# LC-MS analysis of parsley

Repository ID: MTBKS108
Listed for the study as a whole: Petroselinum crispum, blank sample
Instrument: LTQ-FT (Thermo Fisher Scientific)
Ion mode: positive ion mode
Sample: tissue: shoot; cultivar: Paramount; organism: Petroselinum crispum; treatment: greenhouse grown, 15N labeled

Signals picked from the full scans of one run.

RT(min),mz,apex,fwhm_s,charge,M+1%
103.04,998.6536,2.5e4,6,-,-
103.04,736.7331,2.3e4,9,-,-
103.11,919.4735,4.8e4,17,1,53
103.11,613.9241,3.3e4,21,-,-
103.11,382.2143,3.0e4,11,-,-
103.16,503.3036,9.4e4,9,-,-
103.16,399.2234,8.5e4,12,1,15
103.16,488.2674,8.4e4,12,1,25
103.16,491.2849,4.7e4,10,1,38
103.16,650.0290,4.0e4,22,-,-
103.16,489.2670,3.9e4,10,-,-
103.16,489.2980,3.9e4,7,1,15
103.16,690.6536,3.0e4,10,-,-
103.16,1381.2631,3.0e4,19,-,-
103.16,736.6929,2.9e4,12,-,-
103.16,492.2837,2.4e4,13,-,-
103.16,1105.0263,2.3e4,16,-,-
103.19,544.3529,9.4e4,15,1,17
103.19,529.3166,7.1e4,12,-,-
103.19,541.3167,6.1e4,10,-,-
103.19,509.2081,5.2e4,14,-,-
103.19,502.2947,4.9e4,14,-,-
103.19,581.5916,4.9e4,10,-,-
103.19,555.3322,4.8e4,10,1,30
103.19,650.0110,4.6e4,10,-,-
103.19,559.3302,4.6e4,13,-,-
103.19,572.3326,4.4e4,12,-,-
103.19,309.1730,3.9e4,12,-,-
103.19,493.2224,3.9e4,14,-,-
103.19,613.9014,3.8e4,17,-,-
103.19,571.3277,3.3e4,10,-,-
103.19,516.3099,3.3e4,15,-,-
103.19,736.6757,3.1e4,14,-,-
103.19,552.5108,2.8e4,14,-,-
103.22,517.3193,6.6e4,13,-,-
103.22,581.6048,5.0e4,12,-,-
103.22,526.2102,4.6e4,9,-,-
103.22,690.6405,3.3e4,11,-,-
103.22,613.9141,3.2e4,12,-,-
103.22,480.4533,3.1e4,11,-,-
103.22,552.5197,2.9e4,14,-,-
103.22,850.0227,2.6e4,15,-,-
103.25,567.2546,5.5e4,16,1,34
103.25,597.2723,4.7e4,13,-,-
103.25,875.4461,4.5e4,13,1,52
103.25,581.2980,3.4e4,16,-,-
103.31,485.2689,2.5e4,13,1,39
103.31,690.6317,2.5e4,20,-,-
103.35,513.2983,3.7e4,11,1,34
103.41,601.4240,3.3e4,13,-,-
103.46,655.3777,6.5e4,20,1,45
103.46,581.6245,3.9e4,9,-,-
103.46,526.2330,3.9e4,12,-,-
103.46,633.4166,3.7e4,49,-,-
103.46,480.4733,2.9e4,10,-,-
103.46,690.6746,2.6e4,8,-,-
103.46,1381.2939,2.3e4,8,-,-
103.46,1105.0513,2.2e4,14,-,-
103.49,557.0956,3.3e4,10,1,20
103.49,690.6623,3.2e4,62,-,-
103.49,613.9204,3.1e4,8,-,-
103.52,650.0394,4.2e4,43,-,-
103.52,736.7049,2.9e4,37,-,-
103.52,205.1953,2.7e4,20,-,-
103.52,631.4011,2.3e4,22,1,40
103.55,472.2948,1.1e5,13,1,18
103.55,528.3212,1.1e5,13,1,23
103.55,514.3057,5.7e4,14,1,19
103.55,337.1865,5.5e4,13,-,-
103.55,500.3265,2.9e4,11,-,-
103.55,831.4207,2.8e4,14,1,51
103.55,466.1920,2.7e4,16,-,-
103.55,553.2458,2.7e4,14,-,-
103.55,450.2179,2.5e4,13,-,-
103.58,581.5995,4.1e4,7,-,-
103.58,526.2102,3.5e4,9,-,-
103.58,613.9094,3.0e4,7,-,-
103.58,444.2450,2.7e4,14,-,-
103.58,690.6468,2.5e4,9,-,-
103.61,599.3762,4.4e4,17,-,-
103.61,566.4084,3.2e4,22,-,-
103.61,645.4167,3.1e4,17,1,44
103.61,526.2014,2.2e4,12,-,-
103.64,552.5329,2.5e4,33,-,-
103.64,442.0287,2.2e4,46,-,-
103.68,581.6356,2.7e4,6,-,-
103.74,480.4671,3.4e4,93,-,-
103.74,613.9226,3.1e4,39,-,-
103.77,536.1663,8.1e4,33,1,11
103.77,557.0958,7.7e4,33,1,8
103.77,746.5224,4.2e4,24,1,48
103.77,650.0323,3.3e4,25,-,-
103.77,558.0948,2.4e4,27,-,-
103.77,736.7025,2.3e4,29,-,-
103.80,537.1654,2.8e4,25,-,-
103.86,581.6297,3.5e4,11,-,-
103.86,613.9422,2.3e4,11,-,-
103.86,690.6818,2.3e4,11,-,-
103.86,480.4769,2.1e4,11,-,-
103.89,597.3953,2.3e4,15,1,26
103.92,661.4115,4.4e4,31,1,41
103.96,565.4052,1.1e5,19,1,42
103.99,602.4298,8.0e4,15,-,-
103.99,649.4115,3.1e4,38,1,46
103.99,1218.8767,2.4e4,12,2,140
104.02,581.6147,3.1e4,12,-,-
104.02,613.9252,2.5e4,12,-,-
104.06,722.4374,9.8e4,14,1,28
104.06,400.2371,2.6e4,10,-,-
104.13,581.5992,2.8e4,14,-,-
104.13,650.0186,2.6e4,6,-,-
104.16,601.4236,1.0e5,18,-,-
104.19,581.6244,3.0e4,14,-,-
104.19,808.5591,2.9e4,15,1,48
104.19,526.2305,2.7e4,41,-,-
104.19,650.0484,2.5e4,12,-,-
104.19,613.9350,2.3e4,34,-,-
104.25,581.6360,2.7e4,15,-,-
104.25,526.2390,2.6e4,13,-,-
104.25,650.0590,2.4e4,13,-,-
104.28,459.3263,4.1e4,13,1,30
104.31,931.5420,5.4e4,24,1,48
104.31,947.5160,4.4e4,24,1,53
104.31,526.2141,2.2e4,11,-,-
104.38,678.4111,4.8e4,16,1,29
104.38,585.4524,2.9e4,20,1,49
104.38,526.2255,2.6e4,16,-,-
104.38,926.5436,2.3e4,24,1,53
104.41,487.3214,1.1e5,14,1,34
104.41,411.2535,7.2e4,14,1,31
104.41,1047.6158,6.5e4,14,1,68
104.41,393.2429,4.6e4,14,1,30
104.41,522.3589,3.9e4,14,1,34
104.41,606.4165,3.3e4,14,1,48
104.41,581.6070,2.5e4,16,-,-
104.41,650.0297,2.5e4,22,-,-
104.45,563.3857,4.8e4,18,1,42
104.49,581.5959,3.4e4,18,-,-
104.49,650.0177,3.0e4,10,-,-
104.49,613.9086,2.5e4,41,-,-
104.49,690.6435,2.2e4,35,-,-
104.49,1381.2405,2.2e4,43,-,-
104.56,565.4050,3.9e4,16,1,39
104.59,581.6003,2.8e4,26,-,-
104.62,601.4291,2.8e4,18,-,-
104.65,584.4183,5.6e4,18,1,35
104.86,806.5426,3.7e4,17,1,62
104.86,282.2793,3.1e4,15,-,-
104.93,530.3330,3.2e4,8,-,-
105.07,532.3152,4.0e4,11,-,-
